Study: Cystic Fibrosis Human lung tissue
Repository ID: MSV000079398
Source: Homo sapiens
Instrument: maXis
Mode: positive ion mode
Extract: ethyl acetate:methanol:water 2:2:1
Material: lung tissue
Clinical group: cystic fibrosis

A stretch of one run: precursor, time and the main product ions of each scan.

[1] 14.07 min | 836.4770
{"mz": [146.981, 167.978, 184.073, 185.078, 489.227, 621.488, 622.483, 666.486, 725.552, 745.467, 747.480, 768.486, 769.486, 770.480, 782.569, 804.553, 805.557, 808.557, 832.579, 833.581, 834.511, 834.596, 836.473],
 "rel": [19, 7, 100, 6, 4, 18, 4, 5, 5, 6, 6, 52, 18, 8, 20, 34, 16, 8, 11, 9, 5, 17, 22]}

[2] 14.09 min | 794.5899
{"mz": [146.981, 184.073, 185.076, 621.487, 782.567, 783.570, 792.583],
 "rel": [12, 100, 5, 7, 22, 11, 7]}

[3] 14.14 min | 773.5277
{"mz": [120.967, 124.999, 146.983, 164.009, 167.977, 175.145, 184.073, 185.073, 226.947, 313.269, 443.259, 463.221, 605.550, 631.503, 729.470, 740.540, 746.510, 747.508, 766.525, 767.528, 768.489, 769.492, 770.506, 770.569, 771.516, 771.567, 773.525],
 "rel": [12, 6, 13, 12, 8, 6, 100, 5, 6, 5, 5, 7, 6, 5, 5, 6, 10, 7, 9, 6, 6, 15, 16, 21, 8, 15, 38]}

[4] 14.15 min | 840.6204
{"mz": [146.979, 167.976, 184.072, 185.077, 208.001, 313.269, 599.510, 621.482, 622.489, 623.488, 745.482, 768.474, 769.493, 770.501, 782.565, 783.577, 784.579, 804.557, 805.549, 806.555, 808.576, 809.573, 836.482, 837.489, 837.589, 838.467, 838.566],
 "rel": [15, 5, 100, 8, 4, 5, 7, 12, 7, 5, 6, 15, 15, 8, 34, 10, 6, 17, 13, 10, 8, 5, 9, 9, 4, 6, 5]}

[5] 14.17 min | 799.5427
{"mz": [146.982, 147.114, 167.978, 184.073, 185.075, 195.002, 203.177, 226.947, 265.251, 313.271, 542.484, 599.499, 605.549, 606.554, 607.539, 621.485, 622.495, 625.511, 725.547, 726.553, 745.476, 782.566, 783.571, 784.567, 786.595, 792.572, 794.489, 795.513, 795.599, 796.611, 797.519, 797.631, 799.541],
 "rel": [51, 4, 6, 100, 20, 25, 5, 4, 5, 6, 5, 12, 7, 8, 5, 24, 7, 4, 8, 4, 7, 10, 5, 5, 7, 5, 4, 11, 5, 10, 6, 8, 26]}

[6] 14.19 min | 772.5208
{"mz": [120.965, 146.981, 147.116, 158.961, 164.007, 167.978, 176.993, 184.072, 185.074, 185.990, 194.996, 200.946, 226.949, 313.281, 463.220, 464.211, 498.903, 566.891, 608.871, 621.474, 631.499, 697.482, 725.566, 729.473, 734.558, 738.504, 741.517, 745.477, 746.501, 757.518, 766.516, 768.488, 769.496, 770.517, 770.563, 772.523],
 "rel": [5, 8, 4, 5, 13, 7, 5, 100, 9, 9, 4, 4, 33, 8, 5, 7, 7, 6, 5, 4, 4, 5, 5, 5, 5, 5, 7, 4, 4, 5, 5, 21, 18, 9, 21, 67]}

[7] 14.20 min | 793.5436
{"mz": [146.980, 184.072, 605.546, 606.549, 607.556, 621.482, 622.484, 666.473, 725.553, 745.468, 782.563, 783.569, 784.576, 790.559, 791.564, 793.548],
 "rel": [8, 100, 39, 19, 4, 7, 4, 6, 7, 6, 23, 11, 4, 12, 9, 8]}

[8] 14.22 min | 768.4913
{"mz": [146.981, 167.980, 184.073, 185.990, 226.020, 226.951, 430.913, 542.488, 543.487, 562.491, 621.489, 625.517, 626.517, 725.443, 725.551, 726.448, 726.538, 727.561, 752.520, 764.533, 765.523, 766.561, 768.490],
 "rel": [15, 6, 100, 7, 6, 13, 4, 7, 5, 4, 4, 14, 4, 5, 15, 4, 8, 4, 5, 5, 4, 32, 24]}

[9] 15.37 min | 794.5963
{"mz": [146.981, 184.073, 185.075, 542.489, 543.487, 605.545, 606.552, 621.484, 725.557, 726.555, 782.565, 783.571, 791.565, 792.593, 794.596],
 "rel": [11, 100, 11, 6, 4, 10, 9, 5, 5, 4, 14, 8, 4, 10, 10]}

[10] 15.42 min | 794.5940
{"mz": [146.980, 184.072, 185.077, 605.543, 606.550, 782.560, 783.568, 792.585, 794.600],
 "rel": [9, 100, 7, 7, 5, 14, 7, 11, 13]}

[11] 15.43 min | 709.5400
{"mz": [184.072, 185.076, 706.536, 707.537],
 "rel": [100, 8, 41, 26]}

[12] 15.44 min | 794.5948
{"mz": [146.981, 184.073, 185.076, 542.489, 605.550, 606.560, 666.483, 725.552, 782.567, 783.578, 790.564, 792.578, 794.602],
 "rel": [7, 100, 11, 5, 10, 6, 4, 8, 9, 7, 4, 8, 9]}

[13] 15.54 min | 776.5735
{"mz": [125.003, 146.981, 184.074, 185.079, 313.269, 387.288, 390.273, 605.547, 647.487, 706.538, 728.519, 729.527, 754.534, 755.542, 772.523, 772.588, 773.516, 773.600, 774.533, 776.580],
 "rel": [14, 24, 100, 12, 15, 12, 6, 9, 9, 7, 14, 6, 8, 6, 9, 5, 8, 8, 9, 13]}

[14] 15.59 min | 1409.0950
{"mz": [184.072, 185.077, 703.578, 706.538, 706.622, 707.540, 708.551, 726.559, 804.531, 1409.080],
 "rel": [100, 6, 10, 69, 5, 29, 10, 6, 5, 6]}

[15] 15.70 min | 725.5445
{"mz": [91.053, 109.100, 146.980, 147.117, 147.981, 171.113, 184.071, 203.176, 239.237, 269.222, 361.270, 362.278, 364.258, 365.258, 441.233, 523.471, 524.468, 542.486, 543.491, 545.454, 546.451, 583.498, 584.504, 666.471, 667.478, 669.442, 725.549],
 "rel": [4, 4, 100, 6, 4, 5, 49, 4, 5, 4, 38, 13, 17, 11, 8, 35, 7, 16, 7, 13, 6, 8, 5, 5, 5, 15, 46]}

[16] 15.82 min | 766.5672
{"mz": [124.998, 146.982, 184.073, 185.077, 550.496, 625.514, 627.532, 706.541, 728.523, 732.560, 733.547, 754.537, 755.551, 762.604, 764.545, 766.575],
 "rel": [8, 10, 100, 5, 4, 5, 4, 6, 5, 11, 6, 12, 7, 5, 7, 22]}

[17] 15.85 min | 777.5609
{"mz": [146.981, 184.073, 361.270, 387.283, 571.476, 575.499, 595.471, 597.487, 605.548, 621.485, 721.476, 728.513, 732.555, 754.537, 755.535],
 "rel": [16, 100, 4, 5, 7, 7, 5, 10, 7, 6, 8, 4, 8, 19, 5]}

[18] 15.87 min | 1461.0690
{"mz": [184.073, 185.077, 695.472, 706.542, 707.547, 725.537, 728.522, 729.517, 732.551, 733.553, 734.553, 735.569, 746.563, 754.537, 755.539, 1458.069, 1461.056],
 "rel": [100, 13, 6, 5, 6, 6, 25, 9, 89, 32, 5, 5, 6, 29, 11, 5, 13]}

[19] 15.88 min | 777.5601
{"mz": [146.980, 184.072, 387.282, 550.486, 571.464, 575.500, 597.484, 605.549, 621.487, 647.492, 721.479, 732.548, 754.534, 755.525, 775.584, 775.622],
 "rel": [26, 100, 5, 4, 8, 6, 13, 7, 5, 4, 11, 7, 23, 8, 5, 6]}

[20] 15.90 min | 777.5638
{"mz": [125.000, 146.981, 184.073, 597.478, 754.532, 755.542],
 "rel": [4, 15, 100, 4, 11, 6]}

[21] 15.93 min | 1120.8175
{"mz": [184.073, 571.478, 695.457, 696.467, 706.528, 721.477, 725.562, 726.555, 728.531, 729.514, 732.562, 733.558, 734.557, 752.589, 754.542, 755.543, 756.544, 757.582, 758.579, 759.574, 760.576, 778.543, 780.557, 781.558, 782.564, 805.560, 809.580],
 "rel": [65, 12, 15, 8, 5, 5, 13, 5, 14, 7, 39, 18, 8, 5, 100, 36, 18, 7, 12, 8, 11, 5, 15, 10, 10, 5, 5]}

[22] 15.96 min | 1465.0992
{"mz": [184.072, 185.076, 571.465, 695.454, 706.534, 728.530, 729.513, 732.553, 733.551, 734.559, 735.558, 746.585, 754.539, 755.538, 1461.099, 1465.098],
 "rel": [100, 10, 6, 6, 6, 9, 7, 85, 46, 6, 5, 5, 21, 14, 8, 39]}

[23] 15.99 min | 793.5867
{"mz": [184.073, 185.075, 605.547, 606.551, 607.554, 669.440, 732.551, 733.554, 754.532, 755.534, 790.563, 791.553, 793.596],
 "rel": [100, 7, 40, 22, 4, 5, 6, 6, 6, 6, 4, 6, 9]}

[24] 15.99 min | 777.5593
{"mz": [124.999, 146.980, 184.072, 185.075, 263.231, 389.300, 524.486, 549.494, 575.495, 597.487, 605.549, 621.481, 696.442, 721.488, 732.561, 754.534, 755.542, 774.595, 775.624, 777.554],
 "rel": [7, 31, 100, 7, 5, 8, 4, 6, 8, 12, 4, 7, 5, 5, 6, 16, 11, 7, 5, 5]}

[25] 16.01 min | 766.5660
{"mz": [146.982, 184.073, 185.074, 549.484, 571.469, 575.497, 597.490, 621.484, 622.482, 627.538, 628.540, 729.523, 732.550, 733.559, 754.534, 755.542, 756.534, 762.590, 764.541, 766.568],
 "rel": [21, 100, 8, 7, 5, 4, 5, 7, 4, 9, 5, 6, 18, 8, 29, 18, 6, 8, 9, 14]}

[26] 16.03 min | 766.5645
{"mz": [146.981, 184.073, 185.075, 186.079, 550.489, 571.465, 575.508, 577.518, 579.540, 597.489, 627.528, 628.540, 695.463, 696.460, 706.552, 721.474, 722.475, 728.508, 732.555, 733.561, 745.463, 754.536, 755.541, 757.539, 758.569, 759.574, 760.586, 762.589, 763.601, 766.567],
 "rel": [33, 100, 9, 4, 4, 6, 4, 5, 4, 8, 14, 4, 8, 4, 4, 11, 4, 6, 15, 14, 4, 29, 16, 5, 11, 7, 4, 6, 4, 12]}

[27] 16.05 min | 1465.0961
{"mz": [184.072, 571.450, 706.541, 707.546, 708.539, 728.510, 732.551, 733.553, 734.563, 735.572, 754.533, 755.548, 758.574, 780.547, 804.529, 1465.094],
 "rel": [100, 6, 11, 7, 6, 5, 69, 22, 17, 6, 7, 6, 17, 5, 5, 31]}

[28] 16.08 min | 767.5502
{"mz": [125.003, 146.981, 184.074, 185.077, 597.486, 598.486, 627.541, 695.467, 721.482, 722.488, 732.556, 754.535, 755.535, 758.568, 759.574],
 "rel": [4, 18, 100, 6, 12, 7, 6, 5, 9, 5, 4, 25, 13, 24, 9]}

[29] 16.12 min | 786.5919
{"mz": [184.072, 185.073, 782.562, 783.564, 784.569, 786.592],
 "rel": [100, 9, 7, 8, 5, 28]}

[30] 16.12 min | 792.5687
{"mz": [124.999, 146.980, 184.071, 185.074, 265.250, 605.543, 606.543, 651.532, 652.531, 733.551, 780.542, 781.551, 788.598, 789.592, 790.562, 792.580],
 "rel": [4, 10, 100, 11, 5, 43, 20, 9, 6, 4, 11, 5, 5, 6, 6, 21]}
